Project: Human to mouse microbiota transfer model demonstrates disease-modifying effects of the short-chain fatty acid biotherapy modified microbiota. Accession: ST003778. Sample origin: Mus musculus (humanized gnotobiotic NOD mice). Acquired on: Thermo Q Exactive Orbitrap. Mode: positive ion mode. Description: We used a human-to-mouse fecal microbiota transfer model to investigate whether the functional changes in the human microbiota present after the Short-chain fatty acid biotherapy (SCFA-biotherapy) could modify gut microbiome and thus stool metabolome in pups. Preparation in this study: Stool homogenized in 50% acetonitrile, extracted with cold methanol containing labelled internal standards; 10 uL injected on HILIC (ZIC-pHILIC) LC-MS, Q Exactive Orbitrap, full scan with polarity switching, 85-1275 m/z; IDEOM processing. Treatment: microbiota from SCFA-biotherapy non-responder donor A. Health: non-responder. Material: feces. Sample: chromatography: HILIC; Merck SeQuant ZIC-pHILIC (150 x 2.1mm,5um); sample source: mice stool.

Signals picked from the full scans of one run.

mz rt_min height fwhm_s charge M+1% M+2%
204.1236 10.55 5.3e6 15 - - -
226.0693 10.58 6.7e6 37 - - -
204.0872 10.59 3.6e7 39 - - -
186.0766 10.59 3.4e7 18 - - -
168.0660 10.59 9.1e6 23 1 11 -
123.0555 10.61 1.6e7 24 1 6 -
194.0852 10.61 1.5e7 12 - - -
213.0776 10.61 7.0e6 20 - - -
141.0662 10.62 8.9e7 24 1 7 -
234.0988 10.65 1.8e7 27 - - -
164.0922 10.65 5.1e6 21 - - -
343.1620 10.67 2.6e7 46 1 13 -
437.2401 10.67 6.1e6 14 - - -
261.0954 10.68 1.2e7 25 - - -
189.0875 10.68 6.1e6 29 - - -
339.1546 10.68 4.9e6 29 - - -
159.0768 10.73 1.7e7 25 1 7 -
378.1769 10.73 5.7e6 71 - - -
182.0817 10.76 3.2e7 11 1 9 -
162.0764 10.76 7.2e6 35 - - -
261.1448 10.76 6.9e6 27 - - -
192.1388 10.77 9.2e6 55 - - -
208.0610 10.79 4.6e8 15 1 12 1
162.0553 10.79 8.8e7 15 1 11 -
262.1290 10.79 1.2e7 44 1 15 -
290.1241 10.79 7.7e6 37 1 15 -
255.1341 10.79 5.0e6 25 - - -
437.0964 10.80 9.5e6 12 1 20 -
222.1341 10.80 7.4e6 15 - - -
360.1649 10.80 6.2e6 25 - - -
167.0820 10.80 5.6e6 13 - - -
230.0428 10.82 7.1e7 15 1 11 -
190.0504 10.82 2.2e7 15 1 13 -
216.0872 10.82 1.4e7 26 - - -
327.1545 10.82 7.1e6 15 1 25 -
244.1296 10.82 6.0e6 16 - - -
272.1251 10.83 5.7e6 23 - - -
453.2352 10.85 2.9e7 14 1 22 5
175.0794 10.85 4.9e6 15 - - -
137.0461 10.86 5.4e7 15 1 6 -
269.0885 10.88 4.0e7 15 - - -
130.0865 10.88 2.8e7 15 1 7 -
291.0705 10.88 1.5e7 16 1 12 -
274.1404 10.91 2.5e7 25 - - -
218.1028 10.91 1.2e7 48 - - -
268.1047 10.91 7.8e6 16 - - -
301.0898 10.91 6.5e6 65 - - -
217.1186 10.91 5.1e6 33 - - -
307.1406 10.92 3.5e7 18 1 14 -
182.0930 10.92 1.1e7 15 1 10 -
152.0570 10.92 1.0e7 15 - - -
295.1419 10.92 6.9e6 14 - - -
288.1081 10.95 1.3e7 36 - - -
301.1514 10.98 3.4e7 40 1 14 -
198.0767 10.98 1.5e7 55 1 12 -
258.1090 10.98 7.5e6 38 - - -
375.1922 11.00 5.9e6 16 - - -
132.1022 11.02 3.3e7 16 1 7 -
139.1194 11.03 1.4e7 16 - - -
278.1248 11.03 5.7e6 66 - - -
326.1450 11.05 5.6e6 23 - - -
161.0925 11.06 1.8e7 16 1 8 -
232.1186 11.06 7.9e6 44 1 9 -
174.1242 11.06 7.4e6 15 - - -
303.1553 11.14 2.8e7 17 1 17 -
118.0865 11.15 6.1e7 22 1 6 -
139.0505 11.15 1.7e7 22 1 8 -
173.0926 11.15 6.9e6 18 - - -
204.0331 11.20 8.0e6 21 1 9 -
246.0603 11.21 6.8e6 15 - - -
224.0784 11.24 4.5e7 16 1 8 -
160.0609 11.24 8.3e6 23 1 13 -
184.0644 11.26 1.5e8 14 1 5 5
154.0503 11.26 1.8e7 14 1 8 -
206.0463 11.26 1.5e7 13 1 6 -
128.0709 11.26 1.1e7 28 - - -
374.1566 11.26 9.2e6 46 1 19 -
219.1344 11.26 6.7e6 14 1 13 -
302.1356 11.30 1.0e7 55 - - -
311.1220 11.32 8.0e6 27 1 19 -
260.1131 11.32 7.0e6 45 - - -
289.1396 11.35 1.5e7 33 - - -
133.0321 11.35 8.3e6 15 - - -
150.0587 11.36 4.3e7 14 1 6 -
170.0817 11.36 2.8e7 17 1 9 -
156.0726 11.36 7.7e6 13 - - -
483.2461 11.38 5.1e6 14 1 24 -
157.0612 11.41 5.7e7 16 - - -
236.1498 11.46 2.7e7 15 - - -
294.1195 11.46 6.7e6 25 - - -
327.1673 11.50 1.6e7 37 - - -
283.1290 11.50 8.1e6 17 1 13 -
174.0767 11.52 9.4e6 17 - - -
188.0924 11.55 2.6e7 38 1 12 -
186.1131 11.56 8.5e6 16 1 10 -
204.1349 11.56 7.3e6 15 - - -
217.0689 11.56 5.0e6 27 - - -
187.1084 11.58 1.3e7 23 1 9 -
345.1775 11.59 4.3e7 17 1 18 3
258.1817 11.59 1.7e7 14 1 14 -
